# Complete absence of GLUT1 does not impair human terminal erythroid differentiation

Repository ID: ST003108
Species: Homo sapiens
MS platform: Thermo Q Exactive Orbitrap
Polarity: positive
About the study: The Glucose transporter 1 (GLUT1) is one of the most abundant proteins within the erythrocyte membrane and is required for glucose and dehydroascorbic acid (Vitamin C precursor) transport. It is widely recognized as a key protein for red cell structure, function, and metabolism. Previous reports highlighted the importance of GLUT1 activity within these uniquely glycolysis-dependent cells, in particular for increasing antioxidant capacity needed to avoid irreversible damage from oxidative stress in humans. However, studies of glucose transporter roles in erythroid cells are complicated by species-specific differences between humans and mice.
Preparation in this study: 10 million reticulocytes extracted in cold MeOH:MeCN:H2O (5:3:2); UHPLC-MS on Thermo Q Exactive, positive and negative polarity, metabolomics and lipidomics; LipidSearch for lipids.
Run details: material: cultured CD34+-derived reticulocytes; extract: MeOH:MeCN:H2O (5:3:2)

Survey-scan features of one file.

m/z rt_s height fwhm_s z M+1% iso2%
282.050 145 5.2e4 2 - - -
467.123 145 5.1e4 2 - - -
191.071 145 5.1e4 1 - - -
557.504 145 4.8e4 4 1 32 -
151.042 145 4.7e4 2 - - -
489.105 145 4.5e4 1 - - -
283.047 145 4.2e4 1 - - -
174.040 145 4.1e4 1 - - -
503.355 145 4.0e4 2 - - -
168.055 145 3.1e4 1 - - -
331.224 145 3.0e4 2 - - -
526.431 145 1.5e4 3 - - -
836.667 145 1.4e4 14 - - -
782.601 145 1.2e4 13 - - -
760.492 145 1.1e4 12 - - -
802.567 145 1.1e4 37 - - -
777.557 145 1.1e4 10 - - -
119.090 145 1.0e4 54 - - -
123.079 145 1.4e5 3 - - -
69.046 145 1.3e5 33 - - -
82.053 145 1.1e5 2 - - -
415.302 145 7.5e4 2 - - -
147.080 145 7.2e4 2 - - -
738.506 145 5.3e4 11 1 47 -
410.347 145 5.0e4 2 - - -
775.542 145 2.6e4 35 - - -
495.346 145 2.5e4 2 - - -
112.051 145 2.2e4 18 - - -
84.056 145 1.9e4 6 - - -
438.378 145 1.9e4 3 - - -
147.066 145 1.9e4 3 - - -
261.088 145 1.5e4 32 - - -
604.311 145 1.4e4 9 - - -
326.341 145 1.1e4 2 - - -
165.091 145 1.0e4 2 - - -
786.653 145 9.2e3 34 - - -
102.075 145 7.5e3 5 - - -
366.321 145 3.5e4 2 - - -
349.294 145 3.0e4 2 - - -
394.352 145 2.4e4 3 - - -
552.306 145 1.7e4 3 - - -
215.089 145 6.6e3 6 - - -
327.250 146 1.1e5 2 - - -
530.323 146 6.1e4 3 1 34 -
305.268 146 4.7e4 2 - - -
350.326 146 2.6e4 3 - - -
283.224 147 1.1e5 2 - - -
355.245 147 5.2e4 2 - - -
228.232 147 3.5e4 3 - - -
487.833 147 1.5e4 2 - - -
399.271 147 6.8e4 3 - - -
443.297 147 3.4e4 3 - - -
689.558 147 3.1e4 34 - - -
394.316 147 2.2e4 2 - - -
465.820 147 2.1e4 2 - - -
487.323 147 1.9e4 2 - - -
398.340 147 1.3e4 52 - - -
454.292 147 1.3e4 2 - - -
732.605 147 8.8e3 23 - - -
342.278 147 8.6e3 3 - - -
546.352 148 2.9e5 10 1 29 5
545.310 148 2.4e5 2 1 35 -
695.391 148 2.1e5 2 1 42 -
657.435 148 1.9e5 2 1 41 -
702.493 148 1.6e5 2 1 46 -
601.372 148 1.6e5 2 1 42 -
267.122 148 1.0e5 2 - - -
323.185 148 9.1e4 2 - - -
489.248 148 6.6e4 2 - - -
558.318 148 4.3e4 2 - - -
527.299 148 4.0e4 2 - - -
466.292 148 3.4e4 4 1 24 -
107.050 148 2.6e4 2 - - -
458.471 148 1.6e4 5 - - -
614.340 148 1.6e4 11 - - -
311.219 148 1.3e4 2 - - -
521.344 148 1.2e4 4 - - -
429.372 148 1.1e4 3 - - -
516.389 148 1.1e4 3 - - -
154.134 148 8.9e3 18 - - -
289.201 148 8.5e3 19 - - -
274.274 148 7.7e3 4 - - -
381.329 148 6.7e3 4 - - -
677.402 148 3.5e4 3 - - -
259.169 148 2.3e4 3 - - -
477.318 148 2.2e4 3 - - -
433.292 148 1.9e4 3 - - -
472.363 148 1.1e4 4 - - -
646.278 148 1.0e4 6 - - -
413.229 148 8.5e3 3 - - -
813.612 148 7.2e3 4 - - -
289.177 148 6.8e3 4 - - -
254.248 149 1.5e4 3 - - -
389.266 149 1.4e4 4 - - -
126.092 149 7.1e3 5 - - -
562.327 149 2.2e4 10 - - -
776.575 149 2.0e4 4 - - -
344.289 149 1.3e4 43 - - -
690.562 149 1.2e4 31 - - -
429.261 150 4.5e4 2 - - -
688.520 150 4.1e4 3 - - -
480.308 150 2.6e4 3 - - -
398.232 150 1.7e5 3 1 27 -
693.475 150 1.9e4 3 - - -
455.313 150 8.7e3 3 - - -
601.353 151 1.4e5 2 1 35 -
561.360 151 1.3e5 2 1 37 -
644.493 151 7.6e4 2 1 34 -
505.297 151 5.7e4 2 - - -
649.449 151 3.1e4 3 - - -
544.339 151 2.6e4 4 1 40 -
111.092 151 1.6e5 10 1 6 6
600.467 151 1.5e5 2 1 32 -
126.103 151 1.4e5 10 1 6 -
87.092 151 1.2e5 8 - - -
427.245 151 8.3e4 3 - - -
605.423 151 6.8e4 2 1 34 -
128.118 151 6.0e4 8 - - -
153.113 151 6.0e4 8 - - -
195.123 151 5.0e4 3 - - -
450.321 151 4.6e4 3 - - -
155.129 151 4.6e4 8 - - -
68.050 151 3.8e4 4 - - -
401.341 151 3.6e4 4 1 29 -
167.129 151 2.5e4 5 - - -
152.118 151 2.2e4 9 - - -
114.103 151 2.1e4 10 - - -
239.149 151 1.7e4 3 - - -
169.145 151 1.6e4 12 - - -
115.051 151 1.5e4 18 - - -
103.087 151 1.0e4 6 - - -
139.098 151 1.0e4 8 - - -
115.087 151 1.0e4 16 - - -
82.066 151 9.7e3 14 - - -
142.097 151 9.4e3 5 - - -
181.145 151 9.3e3 9 - - -
393.297 151 8.8e3 23 - - -
129.066 151 8.6e3 15 - - -
127.123 151 7.6e3 6 - - -
389.111 151 7.1e3 10 - - -
72.069 152 2.1e5 13 1 4 -
752.558 152 1.9e5 43 - - -
556.441 152 1.9e5 2 1 31 -
561.396 152 9.3e4 2 1 27 -
110.072 152 8.0e4 13 - - -
95.061 152 6.7e4 4 - - -
151.097 152 6.0e4 3 - - -
96.056 152 4.6e4 4 - - -
71.061 152 4.2e4 12 - - -
382.271 152 4.0e4 18 - - -
72.045 152 3.1e4 20 - - -
182.962 152 2.9e4 42 - - -
584.472 152 1.8e4 2 - - -
112.063 152 1.6e4 12 - - -
87.056 152 1.6e4 17 - - -
538.313 152 1.4e4 2 - - -
530.514 152 1.2e4 7 - - -
79.030 152 1.2e4 16 - - -
320.315 152 1.1e4 5 - - -
192.124 152 9.2e3 15 - - -
130.086 152 8.8e3 5 - - -
349.282 152 2.8e5 2 1 21 -
327.300 152 2.7e5 2 1 19 -
179.093 152 2.6e5 10 1 8 -
118.087 152 2.2e5 40 - - -
517.371 152 1.4e5 2 1 27 -
122.071 152 1.3e5 15 - - -
163.098 152 1.2e5 5 - - -
98.072 152 9.2e4 4 - - -
136.087 152 7.6e4 15 - - -
137.082 152 5.5e4 14 - - -
124.051 152 5.2e4 5 - - -
372.358 152 4.9e4 3 - - -
120.056 152 4.6e4 4 - - -
109.076 152 4.4e4 10 - - -
138.066 152 4.1e4 13 - - -
161.082 152 3.6e4 10 - - -
96.069 152 3.3e4 9 - - -
121.064 152 3.2e4 5 - - -
152.082 152 3.2e4 8 - - -
135.079 152 3.0e4 10 - - -
540.446 152 2.9e4 3 - - -
108.056 152 2.5e4 5 - - -
149.082 152 2.4e4 8 - - -
134.071 152 2.1e4 24 - - -
175.098 152 2.1e4 9 - - -
107.061 152 2.0e4 4 - - -
160.074 152 2.0e4 4 - - -
76.040 152 2.0e4 13 - - -
154.097 152 1.8e4 15 - - -
197.103 152 1.8e4 18 - - -
117.066 152 1.7e4 6 - - -
75.056 152 1.6e4 10 - - -
165.077 152 1.5e4 17 - - -
106.040 152 1.4e4 2 - - -
200.093 152 1.3e4 19 - - -
202.109 152 1.2e4 37 - - -
97.064 152 1.2e4 13 - - -
185.115 152 1.1e4 33 - - -
139.074 152 1.1e4 10 - - -
218.103 152 1.1e4 5 - - -
114.067 152 1.0e4 25 - - -
123.067 152 1.0e4 9 - - -
369.351 152 9.5e3 5 - - -
178.109 152 8.9e3 3 - - -
858.584 152 8.9e3 13 - - -
102.075 152 8.7e3 7 - - -
747.570 152 8.1e3 40 - - -
174.090 152 7.9e3 6 - - -
139.123 152 7.8e3 9 - - -
131.534 152 7.7e3 6 - - -
352.291 152 7.3e3 6 - - -
336.326 153 7.3e4 3 1 21 -
496.420 153 5.4e4 5 1 29 -
376.318 153 3.4e4 3 - - -
367.334 153 1.4e4 8 - - -
468.389 153 2.9e5 5 1 27 5
473.344 153 2.5e5 3 1 26 -
451.362 153 2.6e4 2 - - -
489.318 153 1.5e4 4 - - -
408.368 154 2.4e5 2 1 25 -
454.292 154 1.5e5 4 1 21 -
452.394 154 1.2e5 3 1 20 -
407.336 154 7.0e4 3 - - -
552.329 154 6.1e4 4 1 27 -
476.274 154 3.5e4 5 - - -
401.266 154 2.3e4 3 - - -
452.337 154 1.9e4 3 - - -
445.292 154 1.5e4 4 - - -
574.311 154 1.4e4 3 - - -
279.159 154 1.1e4 7 - - -
797.524 154 8.3e3 23 - - -
319.284 154 3.0e5 3 1 19 -
336.310 154 2.4e5 3 1 19 -
364.341 154 2.0e5 3 1 24 -
157.084 154 6.2e3 7 - - -
357.240 155 2.9e4 2 - - -
341.316 155 1.6e5 2 1 22 -
297.240 155 1.4e5 3 1 17 -
363.298 155 1.4e5 2 - - -
352.320 155 1.1e5 3 1 25 -
374.302 155 8.0e4 2 1 21 -
275.258 155 4.5e4 2 - - -
386.373 155 2.8e4 2 - - -
397.378 155 1.7e4 3 - - -
177.077 155 1.4e4 38 - - -
106.040 155 9.7e3 3 - - -
178.122 155 8.0e3 8 - - -
281.051 155 6.8e3 4 - - -
315.167 155 6.4e3 10 - - -
578.344 156 1.2e4 4 - - -
98.985 156 7.0e3 17 - - -
73.066 156 1.1e5 2 - - -
753.561 156 9.4e4 42 1 48 -
790.535 156 8.0e4 17 1 54 -
282.136 156 5.1e4 4 2 42 -
427.245 156 4.6e4 5 1 27 -
563.265 156 3.5e4 3 1 46 -
480.308 156 3.2e4 5 1 43 -
85.065 156 3.0e4 2 - - -
450.321 156 2.9e4 4 - - -
127.112 156 2.5e4 2 - - -
380.276 156 1.9e4 2 - - -
502.291 156 1.1e4 13 - - -
170.154 156 1.1e4 6 - - -
135.117 156 1.1e4 4 - - -
707.490 156 7.6e3 3 - - -
142.097 156 7.4e3 3 - - -
311.126 157 6.0e4 6 1 13 -
300.289 157 4.4e4 2 - - -
658.509 157 2.8e4 4 1 50 -
812.514 157 2.0e4 12 1 46 -
702.535 157 1.6e4 6 - - -
383.330 157 1.1e4 4 - - -
404.254 157 7.0e3 8 - - -
334.202 157 6.7e3 4 - - -
176.106 157 6.4e3 4 - - -
381.329 157 5.8e3 4 - - -
619.438 157 2.1e4 4 1 41 -
389.268 157 9.6e3 3 - - -
97.040 157 9.5e3 8 - - -
570.457 158 8.4e4 3 1 33 -
614.483 158 5.5e4 4 1 28 -
575.412 158 4.2e4 4 1 28 -
162.907 158 3.2e4 48 - - -
690.506 158 2.0e4 21 1 38 -
663.465 158 1.3e4 5 - - -
723.540 158 6.9e3 6 - - -
274.274 158 5.9e3 4 - - -
526.431 158 1.2e5 4 1 34 5
531.386 158 5.1e4 4 1 28 -
390.313 158 2.5e4 2 - - -
544.339 158 1.5e4 6 - - -
222.112 158 1.4e4 54 - - -
412.295 158 1.2e4 2 - - -
326.305 159 4.0e4 2 - - -
488.363 159 3.6e4 4 - - -
840.572 159 8.1e3 16 - - -
716.521 159 7.4e3 8 - - -
313.154 159 1.2e4 4 - - -
520.339 160 1.4e4 4 - - -
482.405 160 1.9e5 4 1 25 6
487.360 160 1.4e5 4 - - -
151.096 160 1.1e5 4 - - -
259.094 160 5.9e4 2 - - -
237.112 160 5.6e4 2 - - -
466.410 160 5.3e4 4 - - -
195.123 160 5.3e4 4 - - -
510.436 160 3.9e4 4 - - -
427.389 160 3.4e4 5 1 23 -
425.287 160 2.4e4 2 - - -
239.149 160 1.7e4 4 - - -
415.281 160 1.3e4 2 - - -
465.378 160 1.2e4 3 - - -
636.459 160 1.0e4 15 - - -
720.546 160 1.0e4 41 - - -
392.287 160 9.0e3 22 - - -
206.067 160 8.0e3 16 - - -
130.086 160 8.0e3 20 - - -
399.308 161 3.0e5 4 1 22 3
394.352 161 2.4e5 4 1 25 3
438.378 161 2.2e5 4 1 25 4
311.255 161 1.3e5 4 1 18 -
350.326 161 1.1e5 4 1 21 -
422.383 161 1.1e5 4 1 29 -
378.357 161 1.1e5 4 1 22 -
377.326 161 9.8e4 4 1 25 -
575.478 161 2.9e4 4 1 41 -
334.331 161 2.8e4 4 - - -
107.071 161 2.5e4 4 - - -
190.071 161 2.1e4 3 - - -
421.352 161 1.9e4 4 - - -
828.550 161 1.8e4 23 - - -
459.308 161 9.9e3 3 - - -
241.203 161 7.6e3 8 - - -
148.097 161 6.4e3 7 - - -
223.063 161 2.3e5 3 - - -
537.149 161 1.6e5 2 1 47 29
768.551 161 1.6e5 31 1 57 -
355.069 161 1.3e5 2 1 27 -
575.104 161 1.2e5 2 1 51 43
519.138 161 9.0e4 2 1 51 30
223.988 161 8.5e4 45 - - -
297.082 161 5.8e4 3 - - -
532.339 161 4.4e4 3 1 35 -
745.556 161 3.2e4 31 - - -
610.183 161 3.2e4 14 - - -
281.051 161 3.2e4 2 - - -
224.063 161 3.0e4 3 - - -
368.425 161 2.9e4 11 1 31 -
248.059 161 2.9e4 2 - - -
445.119 161 2.7e4 3 - - -
149.045 161 2.5e4 3 - - -
225.060 161 2.2e4 2 - - -
580.360 161 1.9e4 3 - - -
322.077 161 1.7e4 3 - - -
224.128 161 1.3e4 46 - - -
298.081 161 1.1e4 2 - - -
433.296 161 9.1e3 7 - - -
293.174 161 9.1e3 12 - - -
132.102 161 8.0e3 6 - - -
103.132 161 7.2e3 6 - - -
333.299 162 5.0e4 4 1 22 -
438.297 162 3.9e4 5 - - -
116.144 162 2.5e4 16 - - -
560.334 162 1.9e4 2 - - -
184.889 162 1.3e4 49 - - -
289.273 162 1.2e4 7 - - -
452.337 162 1.1e4 2 - - -
460.280 162 8.7e3 3 - - -
108.081 162 7.0e3 17 - - -
215.089 162 7.0e3 3 - - -
735.443 163 2.1e4 2 - - -
435.310 163 8.4e3 7 - - -
340.357 163 2.7e4 4 - - -
478.352 163 9.4e3 9 - - -
802.534 163 9.4e3 15 - - -
279.159 163 6.0e3 10 - - -
140.951 163 6.0e3 7 - - -
794.604 164 1.5e5 48 1 52 -
718.537 164 9.6e4 32 1 42 -
658.409 164 3.8e4 2 - - -
663.365 164 3.7e4 2 - - -
770.564 164 2.8e4 59 - - -
457.292 164 2.8e4 8 1 34 -
285.148 164 2.5e4 2 - - -
455.276 164 1.8e4 9 - - -
611.184 164 1.6e4 13 - - -
767.576 164 1.5e4 28 - - -
764.552 164 9.4e3 3 - - -
383.367 164 7.9e3 8 - - -
742.572 164 6.9e3 18 - - -
562.352 164 6.8e3 3 - - -
157.083 164 6.8e3 8 - - -
768.588 165 6.9e4 43 - - -
355.152 165 2.2e4 7 - - -
383.276 165 2.1e4 3 - - -
755.575 165 1.8e4 40 - - -
480.368 165 1.7e4 9 - - -
354.336 165 1.6e4 3 - - -
